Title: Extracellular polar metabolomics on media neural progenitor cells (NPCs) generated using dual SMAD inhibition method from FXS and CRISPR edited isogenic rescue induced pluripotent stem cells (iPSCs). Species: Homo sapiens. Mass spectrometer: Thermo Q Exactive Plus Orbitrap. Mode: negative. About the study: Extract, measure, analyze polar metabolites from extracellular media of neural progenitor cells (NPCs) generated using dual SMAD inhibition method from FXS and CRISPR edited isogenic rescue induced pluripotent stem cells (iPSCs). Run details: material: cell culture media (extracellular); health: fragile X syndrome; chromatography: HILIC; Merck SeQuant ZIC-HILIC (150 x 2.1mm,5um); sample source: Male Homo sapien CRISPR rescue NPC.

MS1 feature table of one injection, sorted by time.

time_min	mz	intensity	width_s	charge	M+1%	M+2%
1.55	124.059	5.9e4	7	-	-	-
1.57	149.993	7.3e4	104	-	-	-
1.57	152.038	7.1e4	19	-	-	-
1.57	126.027	6.9e4	39	-	-	-
1.57	162.959	6.0e4	9	-	-	-
1.60	174.961	7.6e4	29	-	-	-
1.60	216.052	6.3e4	12	-	-	-
1.62	131.035	7.1e5	7	-	-	-
1.62	141.029	7.4e4	12	-	-	-
1.62	103.998	6.8e4	38	-	-	-
1.62	126.030	6.7e4	7	-	-	-
1.62	164.071	6.1e4	9	-	-	-
1.65	134.972	8.1e4	42	-	-	-
1.65	84.044	6.3e4	13	-	-	-
1.65	123.030	6.3e4	7	-	-	-
1.65	93.045	6.3e4	7	-	-	-
1.67	84.019	8.6e4	9	-	-	-
1.69	94.976	7.6e4	23	-	-	-
1.69	153.066	6.6e4	14	-	-	-
1.69	90.970	6.4e4	6	-	-	-
1.69	130.929	6.2e4	12	-	-	-
1.69	127.003	6.2e4	52	-	-	-
1.69	197.092	6.0e4	9	-	-	-
1.72	206.046	5.8e4	12	-	-	-
1.74	172.051	1.0e5	59	-	-	-
1.74	119.043	9.2e4	25	-	-	-
1.74	94.982	7.4e4	6	-	-	-
1.74	95.984	6.3e4	6	-	-	-
1.74	138.055	5.7e4	17	-	-	-
1.77	164.034	7.4e4	35	-	-	-
1.77	182.963	6.2e4	12	-	-	-
1.77	162.959	5.6e4	9	-	-	-
1.79	144.019	6.2e4	7	-	-	-
1.81	439.113	9.1e4	7	-	-	-
1.81	94.976	6.0e4	7	-	-	-
1.82	309.174	5.7e5	7	1	14	-
1.82	353.200	3.3e5	7	1	18	7
1.82	397.227	1.7e5	7	1	20	-
1.82	441.253	6.5e4	10	1	27	-
1.82	307.159	6.3e4	10	-	-	-
1.82	517.091	5.8e4	6	-	-	-
1.84	169.051	1.3e5	58	-	-	-
1.84	166.040	8.8e4	12	-	-	-
1.84	148.039	7.7e4	23	-	-	-
1.84	279.127	6.9e4	7	-	-	-
1.84	279.164	1.0e5	8	1	14	-
1.84	321.174	5.8e4	9	-	-	-
1.86	239.059	6.8e5	11	-	-	-
1.86	223.028	5.1e5	11	-	-	-
1.86	313.079	2.7e5	11	-	-	-
1.86	149.009	1.3e5	12	-	-	-
1.86	240.058	8.1e4	10	-	-	-
1.86	215.093	7.6e4	23	-	-	-
1.86	224.027	7.1e4	10	-	-	-
1.86	293.143	6.9e4	6	1	20	43
1.86	241.056	6.8e4	10	-	-	-
1.86	90.970	6.7e4	7	-	-	-
1.86	167.037	6.6e4	7	-	-	-
1.86	181.051	5.8e4	30	-	-	-
1.87	263.129	1.5e5	9	1	14	21
1.87	283.111	7.3e4	9	1	23	-
1.89	97.028	3.6e5	108	-	-	-
1.89	447.135	9.0e4	9	1	21	-
1.89	252.073	2.7e5	7	1	9	16
1.89	251.096	8.1e4	7	-	-	-
1.91	269.131	2.9e5	7	1	16	-
1.91	158.054	8.7e4	16	-	-	-
1.91	168.049	7.3e4	26	-	-	-
1.91	277.144	7.1e4	9	-	-	-
1.92	229.054	2.3e5	7	1	10	-
1.92	249.153	8.6e4	7	-	-	-
1.94	248.080	5.3e5	13	2	22	-
1.94	225.186	1.5e5	9	1	11	-
1.94	297.244	1.5e5	13	1	18	-
1.94	268.068	1.4e5	9	-	-	-
1.94	353.049	1.3e5	11	1	21	-
1.94	269.212	1.3e5	13	-	-	-
1.94	295.228	1.0e5	9	1	22	-
1.94	123.066	8.8e4	9	-	-	-
1.94	155.045	8.1e4	29	-	-	-
1.94	249.078	6.2e4	9	-	-	-
1.94	270.208	1.7e5	8	-	-	-
1.94	495.182	1.2e5	6	1	22	-
1.94	611.349	8.3e4	7	1	34	-
1.96	321.074	1.7e5	8	1	10	-
1.96	155.035	1.2e5	52	-	-	-
1.96	172.070	1.2e5	25	-	-	-
1.96	115.029	1.1e5	40	-	-	-
1.96	92.032	1.1e5	32	-	-	-
1.96	217.073	9.5e4	76	-	-	-
1.96	170.046	9.2e4	38	-	-	-
1.96	100.998	7.9e4	13	-	-	-
1.96	165.018	7.8e4	10	-	-	-
1.96	114.935	7.6e4	30	-	-	-
1.96	299.259	7.4e4	10	1	19	-
1.96	112.003	7.0e4	6	-	-	-
1.96	144.019	6.9e4	12	-	-	-
1.96	135.038	6.7e4	49	-	-	-
1.96	294.055	6.2e4	7	-	-	-
1.96	140.071	6.1e4	7	-	-	-
1.96	215.057	5.8e4	6	-	-	-
1.98	76.003	2.9e5	13	-	-	-
1.98	94.003	2.6e5	14	-	-	-
1.98	241.072	1.8e5	9	2	20	-
1.98	147.030	1.7e5	14	-	-	-
1.98	94.040	1.4e5	10	-	-	-
1.98	115.014	1.2e5	17	-	-	-
1.98	189.041	1.2e5	29	-	-	-
1.98	79.029	1.1e5	7	-	-	-
1.98	123.030	1.1e5	25	-	-	-
1.98	169.833	1.1e5	16	-	-	-
1.98	92.013	9.9e4	7	-	-	-
1.98	180.077	9.2e4	19	-	-	-
1.98	219.088	9.2e4	17	-	-	-
1.98	106.043	9.1e4	12	-	-	-
1.98	121.059	9.1e4	56	-	-	-
1.98	197.154	9.1e4	10	-	-	-
1.98	190.061	8.7e4	29	-	-	-
1.98	149.054	8.6e4	36	-	-	-
1.98	187.073	8.6e4	32	-	-	-
1.98	197.082	8.3e4	42	-	-	-
1.98	121.003	8.0e4	12	-	-	-
1.98	154.061	7.6e4	19	-	-	-
1.98	106.048	7.2e4	16	-	-	-
1.98	178.073	7.2e4	12	-	-	-
1.98	160.070	7.1e4	12	-	-	-
1.98	93.044	7.1e4	9	-	-	-
1.98	168.040	6.8e4	7	-	-	-
1.98	126.030	6.7e4	10	-	-	-
1.98	139.014	6.7e4	6	-	-	-
1.98	174.041	6.6e4	10	-	-	-
1.98	151.070	6.6e4	6	-	-	-
1.98	125.071	6.2e4	14	-	-	-
1.99	269.140	4.0e5	9	1	12	-
1.99	271.228	1.7e5	10	-	-	-
2.01	208.101	1.2e5	7	-	-	-
2.01	213.185	1.0e5	10	-	-	-
2.01	167.836	9.5e4	14	-	-	-
2.01	154.983	7.9e4	48	-	-	-
2.01	116.906	7.0e4	17	-	-	-
2.01	218.104	6.9e4	20	-	-	-
2.01	241.181	5.7e4	9	-	-	-
2.03	367.065	4.1e5	9	1	22	4
2.03	286.912	1.7e5	16	-	-	-
2.03	211.133	1.5e5	12	-	-	-
2.03	132.867	1.0e5	29	-	-	-
2.03	185.154	9.9e4	19	-	-	-
2.03	177.055	9.7e4	13	-	-	-
2.03	288.909	8.1e4	16	-	-	-
2.03	187.081	6.8e4	6	-	-	-
2.04	313.239	8.8e4	13	1	35	-
2.06	131.035	7.4e5	6	-	-	-
2.06	465.308	9.7e4	10	1	25	-
2.06	236.078	2.8e5	9	-	-	-
2.08	188.111	2.7e5	9	-	-	-
2.08	253.145	1.4e5	10	1	21	-
2.08	209.154	9.3e4	7	-	-	-
2.10	249.032	1.9e5	7	1	16	-
2.10	201.089	9.5e4	22	-	-	-
2.10	131.043	7.8e4	39	-	-	-
2.10	197.092	7.6e4	9	-	-	-
2.10	132.039	7.2e4	7	-	-	-
2.10	140.071	7.0e4	23	-	-	-
2.10	192.077	5.9e4	6	-	-	-
2.13	155.107	1.4e5	10	-	-	-
2.13	113.060	6.4e4	14	-	-	-
2.13	127.039	6.3e4	25	-	-	-
2.13	130.929	5.9e4	10	-	-	-
2.13	221.081	2.5e5	7	1	7	-
2.13	220.101	1.8e5	9	-	-	-
2.15	218.979	1.0e5	9	-	-	-
2.15	282.021	9.2e4	7	-	-	-
2.15	73.016	7.4e4	22	-	-	-
2.18	123.901	1.0e5	43	-	-	-
2.18	119.043	7.5e4	16	-	-	-
2.18	173.117	6.7e4	9	-	-	-
2.18	178.073	6.5e4	14	-	-	-
2.18	164.071	5.9e4	16	-	-	-
2.20	277.018	1.8e5	9	1	11	-
2.20	163.075	1.1e5	9	-	-	-
2.20	111.044	8.4e4	13	-	-	-
2.20	122.054	8.3e4	27	-	-	-
2.20	136.014	8.0e4	16	-	-	-
2.20	106.036	7.2e4	7	-	-	-
2.20	237.080	6.2e4	16	-	-	-
2.20	329.234	8.8e4	13	1	22	-
2.22	96.984	1.0e5	10	-	-	-
2.22	143.070	8.5e4	17	-	-	-
2.22	141.091	8.1e4	12	-	-	-
2.23	251.092	1.2e5	9	-	-	-
2.25	375.181	5.2e5	9	1	24	4
2.25	301.145	3.8e5	10	1	20	-
2.25	187.006	1.3e5	7	-	-	-
2.25	166.050	7.4e4	14	-	-	-
2.25	332.244	6.2e4	9	-	-	-
2.25	94.037	5.7e4	7	-	-	-
2.25	351.033	1.7e5	9	1	23	-
2.28	242.176	2.9e5	7	1	12	-
2.30	94.003	1.5e5	9	-	-	-
2.30	179.034	8.5e4	17	-	-	-
